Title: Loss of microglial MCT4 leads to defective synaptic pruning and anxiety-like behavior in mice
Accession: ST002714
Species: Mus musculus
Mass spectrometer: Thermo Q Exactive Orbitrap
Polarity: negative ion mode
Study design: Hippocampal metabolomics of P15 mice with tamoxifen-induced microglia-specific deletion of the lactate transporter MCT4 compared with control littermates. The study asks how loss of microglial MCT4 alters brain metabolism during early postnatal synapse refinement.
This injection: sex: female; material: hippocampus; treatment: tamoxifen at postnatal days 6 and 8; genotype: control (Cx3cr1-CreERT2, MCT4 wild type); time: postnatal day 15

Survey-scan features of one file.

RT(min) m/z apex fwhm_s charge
0.55 424.965 1.0e5 1 -
0.56 96.968 3.2e7 3 1
0.56 194.945 6.3e6 2 -
0.56 445.016 3.1e6 2 1
0.56 176.935 3.0e6 2 -
0.56 292.923 1.3e6 1 -
0.56 173.015 8.6e5 2 2
0.56 88.039 7.4e5 1 -
0.56 421.005 7.1e5 2 1
0.56 542.993 5.0e5 1 -
0.56 460.027 3.8e5 2 -
0.56 390.900 2.5e5 1 -
0.56 267.073 2.1e5 2 -
0.56 216.927 2.1e5 2 -
0.56 158.924 2.1e5 2 -
0.56 314.905 1.8e5 2 -
0.56 640.969 1.5e5 1 -
0.56 710.096 1.5e5 2 -
0.56 74.023 1.1e5 3 -
0.56 146.044 7.7e7 2 1
0.56 96.968 3.0e7 2 1
0.56 347.039 1.1e7 2 1
0.56 244.022 2.4e6 2 1
0.56 362.050 2.4e6 2 1
0.56 102.054 1.7e6 2 1
0.56 230.006 9.6e5 2 1
0.56 273.038 6.6e5 2 1
0.56 445.052 5.8e5 2 1
0.56 695.086 4.1e5 2 1
0.56 494.092 2.9e5 2 1
0.56 406.075 2.9e5 2 1
0.56 266.004 1.7e5 2 -
0.56 480.076 1.6e5 2 -
0.56 180.520 1.6e5 2 2
0.56 341.999 1.2e5 1 -
0.56 239.034 1.1e5 2 -
0.56 275.124 1.1e5 2 -
0.57 132.029 2.5e7 2 1
0.57 128.034 9.3e6 2 1
0.57 147.048 4.1e6 2 1
0.57 135.028 1.5e6 5 1
0.57 136.890 1.3e6 2 -
0.57 132.945 9.4e5 2 -
0.57 115.002 4.7e5 2 -
0.57 245.043 2.5e5 2 -
0.57 160.060 1.7e5 3 -
0.57 333.059 1.1e5 2 -
0.58 89.023 8.2e7 2 1
0.58 175.023 1.6e7 2 1
0.58 134.893 4.5e6 2 -
0.58 90.026 2.8e6 2 -
0.58 308.098 1.8e6 2 1
0.58 124.990 1.6e6 2 -
0.58 135.893 4.3e5 2 1
0.58 119.033 3.2e5 2 -
0.58 187.041 2.5e5 1 -
0.58 132.899 2.3e5 2 -
0.58 211.000 1.6e5 2 -
0.58 329.111 1.6e5 2 -
0.58 142.997 1.5e5 2 -
0.58 425.080 1.5e5 2 -
0.58 335.965 1.4e5 2 -
0.58 153.867 1.3e5 1 -
0.58 204.003 1.2e5 3 -
0.58 165.039 1.1e5 2 -
0.58 306.076 1.5e7 2 1
0.58 140.010 8.9e6 2 1
0.58 237.988 1.5e6 2 1
0.58 168.042 1.2e6 3 1
0.58 87.007 9.6e5 2 -
0.58 404.053 8.9e5 2 1
0.58 103.038 6.7e5 1 -
0.58 281.030 4.2e5 2 -
0.58 218.034 3.5e5 2 -
0.58 287.064 3.4e5 2 1
0.58 280.035 2.9e5 3 -
0.58 488.058 2.8e5 2 1
0.58 323.077 2.3e5 2 -
0.58 272.089 2.3e5 2 -
0.58 654.122 1.6e5 1 1
0.58 241.059 1.6e5 3 -
0.58 187.071 1.4e5 2 -
0.58 219.977 1.3e5 2 -
0.58 220.032 1.3e5 2 -
0.58 175.987 1.1e5 2 -
0.58 187.000 1.1e5 3 -
0.59 242.079 5.5e5 3 1
0.59 228.063 4.2e5 4 1
0.59 447.095 2.1e5 2 1
0.59 199.037 1.1e5 3 -
0.59 335.078 1.1e5 1 -
0.59 346.055 8.1e6 1 1
0.59 444.032 8.2e5 1 -
0.59 166.017 4.2e5 3 -
0.59 487.074 3.6e5 1 1
0.59 653.139 2.7e5 1 -
0.59 693.118 1.9e5 1 -
0.59 493.108 1.3e5 1 -
0.60 167.020 1.0e5 2 -
0.60 586.095 1.1e5 1 -
0.62 137.034 1.4e5 2 -
0.62 168.027 1.1e5 2 -
0.62 189.003 2.1e6 1 1
0.62 117.018 9.3e5 2 1
0.62 379.015 8.5e5 1 1
0.62 71.012 7.0e5 1 -
0.62 161.008 6.1e5 1 -
0.62 83.023 6.0e5 8 -
0.62 94.979 4.9e5 2 -
0.62 288.929 2.8e5 1 1
0.62 286.980 2.2e5 1 -
0.62 99.007 2.1e5 2 -
0.62 106.039 1.4e5 20 -
0.62 141.016 1.2e5 2 -
0.62 115.050 1.0e5 8 -
0.63 221.059 4.4e5 1 -
0.63 75.007 1.9e5 11 -
0.63 181.028 1.2e5 2 -
0.64 314.018 5.4e5 1 -
0.64 271.003 4.2e5 2 1
0.64 221.983 3.3e5 2 -
0.64 215.032 2.0e5 2 -
0.64 103.002 1.4e5 2 -
0.64 221.029 1.0e5 2 -
0.64 124.006 1.9e8 2 1
0.64 249.021 9.9e6 2 1
0.64 179.055 7.3e6 2 1
0.64 125.009 4.5e6 2 -
0.64 239.076 3.5e6 2 1
0.64 104.034 3.3e6 2 1
0.64 102.054 3.1e6 2 1
0.64 499.050 2.9e6 2 1
0.64 225.061 2.3e6 2 1
0.64 79.956 2.0e6 1 -
0.64 125.005 1.5e6 2 -
0.64 127.050 1.4e6 2 1
0.64 624.065 1.4e6 1 -
0.64 749.079 1.0e6 1 -
0.64 874.094 7.5e5 1 -
0.64 125.003 6.2e5 2 -
0.64 270.076 5.2e5 2 1
0.64 304.070 4.6e5 2 -
0.64 214.048 4.0e5 2 -
0.64 131.045 3.6e5 2 -
0.64 161.044 3.3e5 2 -
0.64 472.012 2.3e5 2 -
0.64 106.979 1.5e5 1 -
0.64 146.058 1.5e5 2 -
0.64 117.054 1.2e5 2 -
0.64 597.028 1.2e5 1 -
0.65 145.060 2.0e7 2 1
0.65 118.049 1.8e6 2 1
0.65 374.036 3.3e5 2 -
0.65 108.011 1.5e5 2 -
0.65 174.087 1.4e5 2 -
0.65 223.932 1.4e5 2 -
0.65 325.125 1.3e5 2 -
0.65 88.039 4.5e6 1 -
0.65 218.102 2.0e6 1 1
0.65 74.023 1.2e6 2 1
0.65 343.117 2.0e5 1 -
0.65 131.081 1.6e5 2 -
0.66 505.105 4.7e5 2 -
0.66 181.071 2.3e5 2 -
0.66 88.039 2.1e7 2 1
0.66 130.061 1.4e7 2 1
0.66 261.131 8.6e5 2 1
0.66 386.146 7.8e5 2 1
0.66 511.160 7.8e5 2 1
0.66 255.076 4.7e5 2 -
0.66 392.200 4.1e5 1 -
0.66 779.354 3.8e5 1 1
0.66 310.125 3.5e5 2 1
0.66 636.175 3.2e5 1 1
0.66 364.091 2.4e5 2 -
0.66 181.049 2.2e5 1 -
0.66 517.215 2.0e5 1 -
0.66 112.050 2.0e5 3 -
0.66 648.284 1.9e5 1 1
0.66 773.299 1.8e5 1 1
0.66 654.339 1.8e5 1 -
0.66 380.091 1.6e5 1 -
0.66 131.058 1.4e5 2 -
0.66 642.230 1.3e5 1 -
0.66 189.087 1.2e5 1 -
0.66 904.368 1.1e5 1 -
0.66 523.269 1.1e5 1 -
0.66 276.131 1.0e5 2 -
0.67 114.054 9.0e5 2 1
0.67 157.035 5.2e5 2 -
0.67 283.113 1.8e5 2 -
0.67 106.039 1.2e5 4 -
0.68 154.061 2.0e6 3 1
0.68 277.058 2.0e5 2 1
0.68 163.060 1.1e5 2 -
0.68 225.098 2.6e5 2 1
0.69 147.028 3.1e5 3 1
0.69 239.114 2.0e5 2 1
0.69 135.030 9.5e6 2 1
0.69 267.073 6.8e6 1 1
